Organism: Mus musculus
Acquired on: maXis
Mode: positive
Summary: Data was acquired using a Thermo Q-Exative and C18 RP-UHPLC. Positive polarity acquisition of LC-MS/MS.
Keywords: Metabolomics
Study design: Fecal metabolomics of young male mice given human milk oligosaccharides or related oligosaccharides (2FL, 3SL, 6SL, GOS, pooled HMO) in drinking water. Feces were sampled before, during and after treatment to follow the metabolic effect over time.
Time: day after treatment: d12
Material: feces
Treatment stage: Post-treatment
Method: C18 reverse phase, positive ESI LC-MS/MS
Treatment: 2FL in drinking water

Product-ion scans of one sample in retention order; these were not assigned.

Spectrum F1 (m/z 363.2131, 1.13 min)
++++ [>60%]:
200.127
+++ [25-60%]:
186.113
++ [5-25%]:
110.070; 111.043; 114.091; 126.052; 128.105; 130.084; 150.089; 152.105; 164.110; 171.086; 182.116; 183.118; 201.133; 202.135; 203.111; 218.136; 219.142; 307.162; 310.918; 323.863

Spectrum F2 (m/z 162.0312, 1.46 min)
++++ [>60%]:
116.049; 144.045
+++ [25-60%]:
89.036; 117.033
++ [5-25%]:
80.945; 88.033; 90.036; 91.056; 92.047; 94.980; 97.997; 106.064; 115.042; 119.036; 126.032; 127.017; 133.054; 133.978; 134.058; 142.982; 143.035; 146.061

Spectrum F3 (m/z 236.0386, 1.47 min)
++++ [>60%]:
162.056; 202.017
+++ [25-60%]:
120.082; 144.043; 164.072; 174.990; 193.037; 198.932; 200.002; 218.012; 220.027
++ [5-25%]:
110.076; 116.048; 132.048; 134.060; 147.016; 152.956; 163.057; 167.030; 180.007; 180.920; 216.941

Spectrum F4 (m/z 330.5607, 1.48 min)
++++ [>60%]:
162.055; 282.028
+++ [25-60%]:
246.007; 264.018
++ [5-25%]:
116.072; 144.045; 163.059; 164.069; 184.009; 187.148; 200.003; 202.016; 208.059; 218.012; 220.027; 221.000; 236.024; 237.024; 238.040; 254.034; 256.049; 300.040

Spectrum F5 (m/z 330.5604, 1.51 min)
++++ [>60%]:
162.055
+++ [25-60%]:
264.019; 282.030
++ [5-25%]:
134.061; 144.044; 163.059; 174.021; 184.008; 200.001; 202.017; 206.011; 208.060; 210.043; 218.012; 220.029; 224.021; 236.024; 238.040; 246.007; 254.034; 300.037
+ [<5%]:
207.023

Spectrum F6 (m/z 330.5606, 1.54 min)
++++ [>60%]:
162.055
++ [5-25%]:
134.059; 144.044; 163.058; 184.007; 192.033; 200.002; 202.018; 206.013; 208.060; 210.044; 218.012; 220.027; 224.023; 236.024; 238.039; 246.007; 254.033; 256.047; 264.018; 282.029
+ [<5%]:
174.025

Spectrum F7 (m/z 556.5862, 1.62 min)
++++ [>60%]:
162.054; 273.020
+++ [25-60%]:
208.062; 282.028; 509.013; 527.031
++ [5-25%]:
134.063; 163.059; 190.049; 220.038; 240.032; 246.008; 255.012; 264.020; 264.099; 300.032; 352.057; 352.178; 359.038; 368.043; 396.107; 491.006

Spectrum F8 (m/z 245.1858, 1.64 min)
++++ [>60%]:
162.055
++ [5-25%]:
116.049; 134.060; 144.045; 163.058; 172.007; 174.023; 184.007; 190.016; 192.031; 200.001; 202.018; 206.011; 210.043; 220.028; 224.023; 236.023; 238.039
+ [<5%]:
148.039; 205.006; 208.028; 218.013

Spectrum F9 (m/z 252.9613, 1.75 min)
++++ [>60%]:
234.952
+++ [25-60%]:
198.930; 216.941; 252.961
++ [5-25%]:
95.081; 146.093; 149.988; 161.083; 162.053; 185.029; 189.066; 196.992; 199.927; 200.930; 208.930; 218.942; 224.046; 224.200; 231.934; 235.950; 236.949; 242.914

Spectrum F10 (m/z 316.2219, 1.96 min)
++++ [>60%]:
231.078; 259.120; 277.132; 302.124
+++ [25-60%]:
132.044; 150.053; 151.061; 232.104; 284.111; 296.917
++ [5-25%]:
84.046; 86.093; 116.072; 149.090; 176.071; 192.071; 217.151; 227.080; 257.106; 260.107; 260.899; 278.901

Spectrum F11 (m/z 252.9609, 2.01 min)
++++ [>60%]:
234.952
+++ [25-60%]:
198.930; 216.941
++ [5-25%]:
68.027; 77.103; 97.968; 98.989; 109.101; 116.967; 128.065; 138.054; 141.030; 161.957; 181.089; 192.071; 195.914; 199.924; 209.024; 218.930; 235.002; 235.952; 236.949

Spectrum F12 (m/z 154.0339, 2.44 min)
++++ [>60%]:
128.049
+++ [25-60%]:
146.060
++ [5-25%]:
77.041; 117.056; 118.061; 129.049; 130.064; 132.046; 134.941; 140.037; 145.051; 147.061
+ [<5%]:
45.994; 80.948; 101.039; 105.038; 116.933; 119.048; 120.044; 126.111; 129.032; 141.027

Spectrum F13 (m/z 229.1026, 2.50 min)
++++ [>60%]:
146.059
+++ [25-60%]:
183.092; 202.017; 220.029
++ [5-25%]:
89.944; 94.071; 98.068; 110.982; 112.074; 115.051; 127.022; 128.050; 131.002; 132.043; 134.098; 162.190; 162.971; 172.073; 195.089; 204.029; 217.075; 224.046

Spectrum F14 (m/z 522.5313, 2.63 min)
++++ [>60%]:
174.112; 200.054; 255.031
+++ [25-60%]:
127.057; 132.100; 138.055; 140.003; 168.065; 186.077; 200.023; 206.117; 273.040; 294.217; 333.104; 359.077
++ [5-25%]:
146.060; 154.049; 156.105; 191.027; 221.056; 277.190; 442.274

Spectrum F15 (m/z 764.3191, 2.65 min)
++++ [>60%]:
181.062; 259.093; 303.119
+++ [25-60%]:
126.054; 138.055; 156.101; 174.113; 186.076; 200.056; 204.087
++ [5-25%]:
104.070; 132.100; 144.068; 168.064; 182.065; 199.072; 201.058; 304.120; 320.170; 350.144; 462.170; 622.275

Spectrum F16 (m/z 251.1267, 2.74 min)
++++ [>60%]:
234.951
+++ [25-60%]:
198.931; 216.945
++ [5-25%]:
105.067; 109.099; 109.992; 115.959; 116.050; 131.083; 146.057; 149.093; 156.034; 162.055; 173.097; 183.009; 191.053; 193.045; 208.927; 233.915; 235.949; 236.032; 249.099

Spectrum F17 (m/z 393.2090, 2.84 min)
++++ [>60%]:
393.209
+++ [25-60%]:
136.077
++ [5-25%]:
100.079; 115.133; 116.073; 120.079; 129.102; 143.082; 191.097; 205.013; 205.059; 207.058; 229.098; 244.084; 251.152; 258.085; 259.047; 273.106; 298.016; 311.177; 321.073; 344.924

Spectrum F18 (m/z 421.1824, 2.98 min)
++++ [>60%]:
110.071; 421.183
+++ [25-60%]:
86.098; 120.081; 130.069; 159.091; 186.118; 189.035; 403.169; 404.170
++ [5-25%]:
102.057; 114.056; 136.076; 146.060; 161.093; 198.110; 202.081; 213.125; 221.080; 271.057; 285.133; 385.160

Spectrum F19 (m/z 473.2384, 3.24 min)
++++ [>60%]:
473.238
+++ [25-60%]:
206.119; 255.101; 297.111; 368.182; 396.177; 410.211; 411.206
++ [5-25%]:
103.053; 114.103; 120.078; 161.094; 195.085; 206.086; 247.068; 247.099; 249.091; 298.112; 369.187; 395.199; 438.201; 439.205

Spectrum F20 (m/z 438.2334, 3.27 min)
++++ [>60%]:
147.044; 204.102
+++ [25-60%]:
292.202
++ [5-25%]:
107.051; 119.048; 120.050; 120.079; 148.048; 201.056; 203.118; 205.107; 206.118; 221.128; 256.058; 275.176; 277.193; 291.063; 293.203; 294.216; 323.089; 324.093; 438.234

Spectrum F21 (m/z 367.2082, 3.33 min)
++++ [>60%]:
367.212
+++ [25-60%]:
112.080; 120.080; 145.099; 146.059; 162.053; 173.130
++ [5-25%]:
86.096; 110.070; 123.079; 145.078; 147.081; 173.075; 181.093; 191.085; 197.058; 207.110; 210.980; 261.121; 284.135; 327.094; 365.191

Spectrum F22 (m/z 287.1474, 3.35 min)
++++ [>60%]:
215.126; 287.146
++ [5-25%]:
216.128
+ [<5%]:
98.980; 108.040; 119.046; 120.081; 127.030; 130.064; 131.102; 144.081; 145.102; 147.044; 158.060; 164.023; 177.090; 187.088; 188.141; 217.134; 254.241; 256.942; 277.158

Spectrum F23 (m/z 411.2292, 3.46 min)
++++ [>60%]:
180.101; 182.119
+++ [25-60%]:
107.050; 120.081; 138.091; 168.102; 307.201
++ [5-25%]:
119.087; 146.060; 163.043; 169.103; 181.105; 193.121; 214.121; 228.058; 235.153; 247.182; 251.136; 274.144; 310.117; 409.215; 409.268

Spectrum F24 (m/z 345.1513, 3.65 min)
++++ [>60%]:
273.132; 345.149
+++ [25-60%]:
130.064; 178.086
++ [5-25%]:
81.034; 107.055; 110.087; 126.093; 155.113; 156.101; 175.045; 182.059; 215.123; 245.069; 251.072; 274.134; 279.066; 279.129; 291.073; 295.119; 297.152; 343.167

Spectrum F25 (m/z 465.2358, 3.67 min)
++++ [>60%]:
465.236
++ [5-25%]:
113.069; 139.109; 231.069; 244.096; 250.145; 260.097; 325.145; 363.144; 391.193; 463.212
+ [<5%]:
137.060; 149.059; 156.072; 163.035; 175.106; 194.126; 201.052; 221.111; 256.048; 361.142; 378.157

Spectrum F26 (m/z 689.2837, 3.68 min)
++++ [>60%]:
344.174; 689.285
+++ [25-60%]:
343.165; 469.257; 565.302; 591.314
++ [5-25%]:
243.132; 259.100; 273.179; 345.177; 359.164; 440.219; 441.225; 464.217; 466.232; 467.237; 468.246; 470.260; 564.207; 566.302; 567.312; 589.300

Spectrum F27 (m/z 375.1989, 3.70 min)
++++ [>60%]:
303.178; 375.199
++ [5-25%]:
135.116; 145.064; 195.141; 304.180; 317.195
+ [<5%]:
107.049; 110.068; 123.118; 125.090; 131.049; 137.062; 155.003; 170.097; 177.164; 179.112; 249.088; 263.061; 314.066; 373.171; 373.228

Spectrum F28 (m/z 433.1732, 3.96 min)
++++ [>60%]:
433.172
++ [5-25%]:
93.074; 132.043; 141.095; 164.068; 175.072; 177.056; 180.102; 185.050; 187.148; 193.093; 214.118; 257.125; 263.180; 291.167; 311.052; 332.156; 418.152
+ [<5%]:
96.998; 122.025; 287.145; 349.198

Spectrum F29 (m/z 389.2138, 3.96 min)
++++ [>60%]:
317.193
+++ [25-60%]:
389.214
++ [5-25%]:
287.034; 318.196
+ [<5%]:
159.115; 175.150; 184.094; 185.053; 259.152; 271.103; 288.037; 290.055; 290.178; 291.066; 304.036; 319.058; 320.063; 323.089; 333.051; 351.087; 352.089; 386.294

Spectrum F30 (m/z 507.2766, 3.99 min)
++++ [>60%]:
435.255; 507.276
++ [5-25%]:
119.088; 161.093; 166.081; 187.119; 199.146; 204.084; 236.079; 249.041; 260.087; 264.120; 275.174; 283.104; 293.214; 394.277; 425.219; 427.241; 436.258; 437.266; 449.266; 499.256

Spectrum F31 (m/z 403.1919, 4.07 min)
++++ [>60%]:
331.172; 403.194
++ [5-25%]:
169.090; 215.089; 273.168; 274.168; 313.132; 332.176; 345.185; 357.161; 401.246
+ [<5%]:
111.046; 131.083; 147.115; 171.115; 175.110; 176.110; 206.053; 254.117; 367.166; 388.292; 401.281

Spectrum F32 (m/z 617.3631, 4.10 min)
++++ [>60%]:
214.156; 242.149; 263.138
+++ [25-60%]:
177.054; 197.129; 224.139; 355.233
++ [5-25%]:
137.058; 139.074; 166.088; 178.056; 196.144; 215.156; 225.130; 243.150; 264.138; 265.153; 337.219; 338.206; 376.222; 460.173; 540.003

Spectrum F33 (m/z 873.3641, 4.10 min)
++++ [>60%]:
433.172; 463.184
++ [5-25%]:
177.053; 265.157; 434.177; 441.204; 464.188; 465.187
+ [<5%]:
85.028; 145.030; 230.079; 309.070; 369.198; 435.175; 437.306; 455.153; 460.170; 460.682; 461.069; 775.385; 869.502; 870.509

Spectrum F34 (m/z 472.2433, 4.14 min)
++++ [>60%]:
180.102
++ [5-25%]:
108.042; 110.072; 121.102; 124.074; 168.064; 181.105; 211.063; 229.074; 247.084; 303.170; 333.174; 347.161; 351.184; 369.194; 387.203; 433.156; 451.168
+ [<5%]:
177.055; 281.104; 349.166; 469.188

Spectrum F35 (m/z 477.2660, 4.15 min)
++++ [>60%]:
405.245; 477.267
++ [5-25%]:
120.082; 180.100; 247.087; 351.198; 352.185; 369.193; 406.248; 407.254; 451.166
+ [<5%]:
86.094; 157.103; 170.082; 182.102; 211.063; 229.074; 334.181; 370.197; 399.124; 409.190; 475.267

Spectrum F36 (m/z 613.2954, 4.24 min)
++++ [>60%]:
210.076; 365.146; 613.302
+++ [25-60%]:
116.069; 263.139; 311.174; 313.149; 323.159; 351.157; 366.151; 611.315
++ [5-25%]:
120.079; 192.061; 247.149; 324.167; 358.175; 368.134; 415.150; 446.233; 486.250; 490.231; 491.232

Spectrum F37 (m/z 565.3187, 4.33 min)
++++ [>60%]:
565.320
+++ [25-60%]:
493.297; 563.354
++ [5-25%]:
97.066; 145.029; 159.109; 167.071; 177.053; 186.033; 251.123; 259.163; 301.223; 304.180; 309.193; 311.126; 311.171; 337.101; 425.196; 429.226; 470.288; 494.304; 550.351

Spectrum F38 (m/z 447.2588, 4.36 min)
++++ [>60%]:
375.235; 447.257
++ [5-25%]:
145.101; 376.237
+ [<5%]:
88.021; 93.071; 107.084; 124.073; 132.089; 137.056; 143.087; 149.104; 160.056; 163.110; 177.053; 213.163; 333.175; 349.164; 351.185; 414.332; 445.187; 445.255

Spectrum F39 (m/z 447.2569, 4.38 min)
++++ [>60%]:
375.234; 447.256
++ [5-25%]:
134.028; 376.237; 377.242; 445.250
+ [<5%]:
107.085; 140.107; 145.025; 145.099; 156.081; 159.116; 175.111; 229.067; 253.190; 317.198; 333.164; 351.179; 369.192; 376.279; 389.246; 414.337

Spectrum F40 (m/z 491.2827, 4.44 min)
++++ [>60%]:
419.261; 491.281
++ [5-25%]:
351.184; 369.193; 420.265; 421.270
+ [<5%]:
107.087; 120.080; 205.130; 211.061; 255.169; 259.084; 276.048; 295.130; 312.196; 333.170; 349.172; 370.200; 387.201; 447.232; 489.287; 489.319

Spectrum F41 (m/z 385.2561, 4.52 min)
++++ [>60%]:
385.253
+++ [25-60%]:
383.238
++ [5-25%]:
91.052; 109.064; 119.084; 121.066; 133.100; 143.089; 159.085; 159.120; 173.099; 185.130; 211.147; 221.059; 247.140; 253.163; 269.028; 337.074; 338.081; 353.237; 370.293; 371.261

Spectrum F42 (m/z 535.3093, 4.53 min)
++++ [>60%]:
535.309
+++ [25-60%]:
463.286
++ [5-25%]:
142.938; 150.090; 177.056; 464.295; 479.345; 533.336; 533.378
+ [<5%]:
123.078; 133.064; 144.933; 147.045; 159.115; 162.052; 181.078; 187.145; 230.163; 237.110; 251.135; 463.356; 532.198

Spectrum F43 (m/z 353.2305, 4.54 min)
++++ [>60%]:
353.231
++ [5-25%]:
93.074; 133.066; 137.059; 143.084; 145.107; 169.083; 171.123; 173.102; 180.101; 183.118; 196.137; 197.132; 212.148; 224.126; 238.043; 238.074; 255.175; 259.144; 263.109; 274.095; 351.218

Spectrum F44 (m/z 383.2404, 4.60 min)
++++ [>60%]:
381.260; 383.240
+++ [25-60%]:
182.049; 381.224
++ [5-25%]:
91.057; 120.083; 121.097; 129.075; 131.044; 131.082; 135.120; 159.103; 171.113; 193.128; 194.047; 205.122; 210.005; 226.179; 236.085; 250.112; 313.208; 363.269

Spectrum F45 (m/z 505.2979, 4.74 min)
++++ [>60%]:
433.276; 505.298
++ [5-25%]:
433.336; 434.281; 435.278; 503.312
+ [<5%]:
97.101; 105.070; 109.100; 145.102; 157.124; 169.100; 185.091; 191.068; 197.134; 237.149; 355.256; 373.158; 373.272; 425.200; 447.245; 447.279

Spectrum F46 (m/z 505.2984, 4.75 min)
++++ [>60%]:
433.276; 505.297
++ [5-25%]:
147.117; 375.237; 434.281; 435.282; 447.289; 502.318
+ [<5%]:
105.070; 119.084; 133.100; 137.061; 191.031; 209.130; 213.158; 226.136; 245.152; 411.247; 427.201; 485.286; 503.299; 503.331

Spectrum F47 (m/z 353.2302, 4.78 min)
++++ [>60%]:
353.228
+++ [25-60%]:
95.085; 105.069; 121.100; 131.084; 147.116; 157.102; 161.135; 187.145; 199.147
++ [5-25%]:
107.102; 109.099; 119.086; 133.101; 135.115; 136.087; 143.083; 159.117; 171.118; 175.147; 180.100; 213.166

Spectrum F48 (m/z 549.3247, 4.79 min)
++++ [>60%]:
549.324
+++ [25-60%]:
477.301
++ [5-25%]:
478.306; 547.361
+ [<5%]:
120.087; 121.103; 177.054; 184.073; 189.083; 209.109; 252.115; 253.158; 363.305; 369.145; 425.221; 455.311; 459.282; 479.310; 491.323; 529.320; 529.363; 546.351

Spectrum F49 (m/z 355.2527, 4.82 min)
++++ [>60%]:
105.068; 107.084; 119.086; 121.097; 133.098; 135.120; 143.081; 145.098; 147.118; 159.117; 161.093; 161.130; 173.132; 199.145; 201.087; 227.139; 239.179; 254.202; 269.125; 353.231
+++ [25-60%]:
129.070; 226.079

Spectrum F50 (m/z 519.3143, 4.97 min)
++++ [>60%]:
447.293; 519.314
++ [5-25%]:
448.295; 517.344
+ [<5%]:
130.063; 144.081; 148.006; 158.084; 169.134; 171.094; 197.112; 197.125; 199.086; 215.119; 227.157; 279.170; 284.174; 310.180; 328.202; 355.259; 389.251; 449.300

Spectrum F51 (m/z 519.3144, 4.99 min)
++++ [>60%]:
447.293; 519.313
++ [5-25%]:
448.296
+ [<5%]:
158.085; 169.133; 171.090; 197.109; 197.125; 199.087; 200.144; 215.119; 227.153; 310.180; 328.200; 356.198; 389.249; 449.298; 516.334; 517.344

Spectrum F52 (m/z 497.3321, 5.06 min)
++++ [>60%]:
131.071; 333.150
+++ [25-60%]:
149.095; 173.135; 191.108; 255.099; 271.210; 276.115; 351.161; 371.204; 411.224; 447.240; 465.255
++ [5-25%]:
120.082; 179.106; 189.124; 197.128; 199.144; 319.241; 397.307; 409.187; 453.260

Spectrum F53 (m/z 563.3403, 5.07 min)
++++ [>60%]:
563.340
+++ [25-60%]:
491.319
++ [5-25%]:
492.321; 493.327; 519.258; 561.342
+ [<5%]:
148.078; 149.130; 256.083; 315.172; 339.179; 371.255; 393.201; 421.699; 423.206; 431.279; 433.290; 443.269; 491.919; 520.261; 528.377; 547.334

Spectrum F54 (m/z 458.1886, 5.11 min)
++++ [>60%]:
335.190
+++ [25-60%]:
317.179; 353.199
++ [5-25%]:
297.190; 318.186; 333.148; 336.193; 354.205
+ [<5%]:
121.103; 135.080; 135.116; 139.113; 149.097; 173.094; 175.109; 185.134; 187.145; 274.099; 351.185; 352.176; 355.208; 371.218

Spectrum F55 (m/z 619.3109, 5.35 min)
++++ [>60%]:
540.006; 619.311
+++ [25-60%]:
125.988; 475.990; 477.989; 549.365; 558.017
++ [5-25%]:
109.099; 191.956; 206.970; 314.153; 351.962; 393.969; 409.170; 413.980; 448.315; 455.988; 476.253; 499.272; 541.005; 550.356; 617.352

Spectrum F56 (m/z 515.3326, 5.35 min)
++++ [>60%]:
515.334
+++ [25-60%]:
513.352
++ [5-25%]:
121.098; 147.118; 156.089; 173.094; 175.079; 180.097; 229.123; 333.203; 333.236; 393.127; 397.304; 413.239; 429.233; 431.245; 447.226; 449.258; 465.243; 467.274; 497.324; 499.342

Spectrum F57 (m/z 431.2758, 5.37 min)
++++ [>60%]:
431.275
++ [5-25%]:
95.083; 107.085; 119.084; 131.085; 144.091; 145.100; 149.093; 159.117; 161.135; 187.148; 213.164; 239.183; 285.113; 287.202; 335.187; 351.146; 353.203; 411.210; 413.306; 428.248; 429.263

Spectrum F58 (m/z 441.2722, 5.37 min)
++++ [>60%]:
335.188; 441.269
+++ [25-60%]:
91.051; 121.100; 149.098; 152.069; 157.103; 165.127; 175.144; 185.131; 186.107; 197.133; 287.174; 317.181; 439.227
++ [5-25%]:
133.100; 135.080; 173.131; 179.144; 311.237; 353.204; 361.174

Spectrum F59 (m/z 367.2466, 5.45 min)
++++ [>60%]:
367.244
++ [5-25%]:
114.021; 117.932; 122.028; 130.082; 149.133; 159.114; 183.114; 186.153; 189.086; 205.219; 212.067; 220.180; 229.073; 247.056; 252.132; 331.185; 334.309; 339.119; 350.760; 365.227; 365.266

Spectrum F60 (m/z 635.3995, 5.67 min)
++++ [>60%]:
635.399
+++ [25-60%]:
563.378
++ [5-25%]:
564.383
+ [<5%]:
325.240; 335.220; 337.235; 357.280; 443.264; 565.383; 566.391
